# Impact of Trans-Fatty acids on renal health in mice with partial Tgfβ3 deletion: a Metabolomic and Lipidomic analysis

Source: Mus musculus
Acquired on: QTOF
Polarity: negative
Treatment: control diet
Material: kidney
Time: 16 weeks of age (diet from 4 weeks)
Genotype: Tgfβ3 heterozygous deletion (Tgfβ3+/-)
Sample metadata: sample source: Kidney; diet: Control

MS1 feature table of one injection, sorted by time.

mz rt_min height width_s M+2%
282.083 0.73 4.3e3 9 -
309.016 0.73 4.0e3 6 -
356.098 0.73 4.0e3 13 -
327.028 0.73 3.9e3 4 -
252.992 0.73 3.8e3 7 -
126.904 0.73 3.0e3 6 -
166.018 0.73 2.6e3 5 -
409.059 0.73 2.5e3 4 -
233.860 0.73 2.3e3 5 -
116.035 0.73 2.2e3 8 -
269.957 0.73 2.0e3 5 -
487.026 0.73 1.9e3 9 -
245.113 0.73 1.4e3 7 -
420.032 0.75 5.0e3 6 -
140.011 0.75 4.9e3 9 -
523.042 0.75 4.7e3 6 -
71.013 0.75 4.7e3 11 -
342.045 0.75 4.6e3 5 -
596.946 0.75 3.9e3 4 -
85.029 0.75 3.7e3 7 -
484.041 0.75 3.7e3 5 -
129.018 0.75 3.4e3 11 -
177.040 0.75 3.4e3 10 -
506.125 0.75 3.2e3 4 -
94.980 0.75 3.2e3 6 -
79.957 0.75 3.2e3 5 -
466.124 0.75 3.1e3 4 -
379.086 0.75 3.0e3 5 -
103.003 0.75 2.9e3 7 -
95.013 0.75 2.7e3 8 -
449.951 0.75 2.7e3 4 -
424.122 0.75 2.5e3 5 -
479.014 0.75 2.3e3 4 -
225.016 0.75 2.2e3 9 -
244.977 0.75 2.2e3 5 -
529.103 0.75 1.7e3 4 -
352.122 0.75 1.6e3 4 -
358.015 0.75 1.6e3 5 -
574.964 0.75 1.6e3 4 -
95.951 0.75 1.6e3 4 -
377.018 0.75 1.5e3 6 -
73.029 0.75 1.4e3 5 -
545.071 0.75 1.4e3 4 -
539.138 0.75 1.3e3 4 -
208.985 0.75 1.2e3 9 -
411.107 0.76 5.5e3 5 -
450.139 0.76 4.2e3 7 -
253.051 0.76 3.7e3 8 -
202.876 0.76 3.7e3 7 -
375.131 0.76 3.4e3 5 -
544.080 0.76 3.1e3 4 -
401.047 0.76 3.1e3 7 -
436.007 0.76 3.0e3 6 -
631.140 0.76 3.0e3 4 -
403.149 0.76 2.8e3 6 -
324.092 0.76 2.8e3 11 -
393.033 0.76 2.6e3 5 -
453.105 0.76 2.4e3 4 -
255.085 0.76 2.3e3 7 -
197.055 0.76 2.2e3 8 -
500.147 0.76 2.1e3 4 -
589.121 0.76 1.9e3 4 -
308.099 0.76 1.9e3 8 -
230.993 0.76 1.8e3 5 -
333.059 0.76 1.7e3 4 -
349.990 0.76 1.6e3 4 -
97.029 0.76 1.5e3 6 -
117.018 0.76 1.4e3 11 -
96.045 0.76 1.3e3 5 -
347.860 0.78 5.2e3 6 -
217.051 0.78 5.0e3 5 -
288.876 0.78 4.4e3 6 -
291.052 0.78 3.9e3 5 -
185.874 0.78 3.4e3 5 -
141.867 0.78 3.4e3 5 -
335.071 0.78 3.2e3 8 -
617.174 0.78 2.5e3 8 -
143.865 0.78 2.2e3 5 -
170.869 0.78 2.1e3 6 -
156.891 0.78 1.9e3 4 -
290.105 0.78 1.9e3 7 -
258.953 0.78 1.8e3 5 -
409.007 0.78 1.8e3 4 -
524.177 0.78 1.8e3 5 -
549.177 0.78 1.5e3 4 -
344.077 0.78 1.5e3 11 -
349.858 0.78 1.5e3 5 -
417.021 0.78 1.5e3 4 -
594.149 0.78 1.3e3 5 -
216.056 0.78 1.3e3 4 -
167.013 0.78 1.2e3 4 -
174.023 0.78 1.2e3 4 -
604.255 0.78 1.2e3 7 -
178.050 0.80 5.4e3 6 -
345.863 0.80 5.2e3 6 -
182.059 0.80 3.8e3 9 -
344.111 0.80 3.5e3 6 -
109.029 0.80 3.2e3 9 -
147.029 0.80 3.1e3 10 -
530.140 0.80 2.2e3 8 -
148.909 0.80 2.0e3 6 -
313.881 0.80 1.8e3 5 -
230.035 0.80 1.8e3 4 -
146.983 0.80 1.8e3 4 -
177.913 0.80 1.5e3 16 -
389.134 0.80 1.5e3 5 -
367.106 0.80 1.4e3 5 -
339.111 0.80 1.4e3 4 -
320.066 0.80 1.4e3 8 -
468.118 0.80 1.3e3 4 -
157.011 0.80 1.3e3 7 -
156.066 0.80 1.2e3 6 -
204.066 0.81 4.1e3 4 -
144.044 0.81 3.9e3 5 -
114.023 0.81 3.9e3 8 -
192.064 0.81 3.7e3 5 -
376.065 0.81 3.5e3 10 -
259.939 0.81 3.3e3 6 -
321.063 0.81 3.2e3 7 -
241.010 0.81 3.1e3 11 -
233.046 0.81 3.0e3 6 -
564.257 0.81 2.6e3 7 -
384.115 0.81 2.1e3 9 -
588.258 0.81 2.1e3 10 -
249.077 0.81 2.1e3 5 -
257.981 0.81 2.0e3 4 -
207.067 0.81 1.7e3 4 -
470.135 0.81 1.7e3 4 -
178.919 0.81 1.6e3 7 -
260.094 0.81 1.5e3 5 -
357.095 0.81 1.4e3 16 -
87.008 0.81 1.3e3 9 -
580.250 0.81 1.3e3 8 -
107.048 0.81 1.3e3 8 -
99.044 0.81 1.3e3 7 -
241.073 0.81 1.2e3 6 -
443.182 0.81 1.2e3 7 -
221.082 0.81 1.2e3 6 -
578.237 0.81 1.2e3 4 -
323.078 0.83 5.7e3 7 -
172.097 0.83 3.7e3 4 -
243.965 0.83 3.5e3 6 -
186.865 0.83 3.4e3 5 -
320.954 0.83 2.6e3 6 -
338.108 0.83 2.6e3 15 -
304.980 0.83 2.6e3 6 -
184.096 0.83 2.3e3 6 -
334.969 0.83 2.1e3 4 -
273.954 0.83 2.1e3 4 -
241.108 0.83 2.1e3 5 -
322.080 0.83 2.1e3 4 -
570.249 0.83 2.1e3 15 -
501.213 0.83 2.0e3 4 -
318.995 0.83 1.9e3 6 -
120.044 0.83 1.9e3 7 -
629.136 0.83 1.8e3 13 -
295.118 0.83 1.8e3 4 -
183.102 0.83 1.7e3 6 -
258.116 0.83 1.6e3 4 -
201.113 0.83 1.6e3 5 -
451.201 0.83 1.5e3 8 -
313.122 0.83 1.4e3 7 -
243.124 0.83 1.3e3 5 -
730.954 0.83 1.3e3 63 -
188.863 0.83 1.2e3 6 -
548.263 0.85 4.3e3 10 -
322.045 0.85 4.1e3 15 -
546.247 0.85 4.0e3 10 -
437.227 0.85 3.5e3 5 -
279.124 0.85 3.3e3 7 -
281.140 0.85 3.2e3 8 -
223.096 0.85 2.4e3 5 -
435.209 0.85 2.4e3 6 -
574.277 0.85 2.2e3 9 -
198.917 0.85 2.1e3 19 -
780.951 0.85 2.0e3 58 -
258.038 0.85 1.9e3 10 -
450.205 0.85 1.9e3 5 -
397.080 0.85 1.8e3 8 -
399.096 0.85 1.8e3 8 -
569.333 0.85 1.8e3 7 -
383.206 0.85 1.6e3 7 -
255.122 0.85 1.5e3 5 -
237.110 0.85 1.4e3 5 -
260.124 0.85 1.4e3 17 -
253.106 0.85 1.4e3 4 -
447.259 0.85 1.3e3 7 -
381.190 0.85 1.3e3 8 -
587.276 0.85 1.1e3 4 -
322.113 0.85 1.1e3 7 -
246.918 0.86 5.2e3 10 -
456.158 0.86 5.0e3 10 -
232.903 0.86 4.8e3 9 -
230.943 0.86 4.2e3 13 -
367.212 0.86 3.9e3 8 -
488.184 0.86 3.8e3 6 -
132.867 0.86 3.8e3 15 -
572.263 0.86 3.4e3 14 -
225.112 0.86 2.9e3 7 -
260.933 0.86 2.8e3 6 -
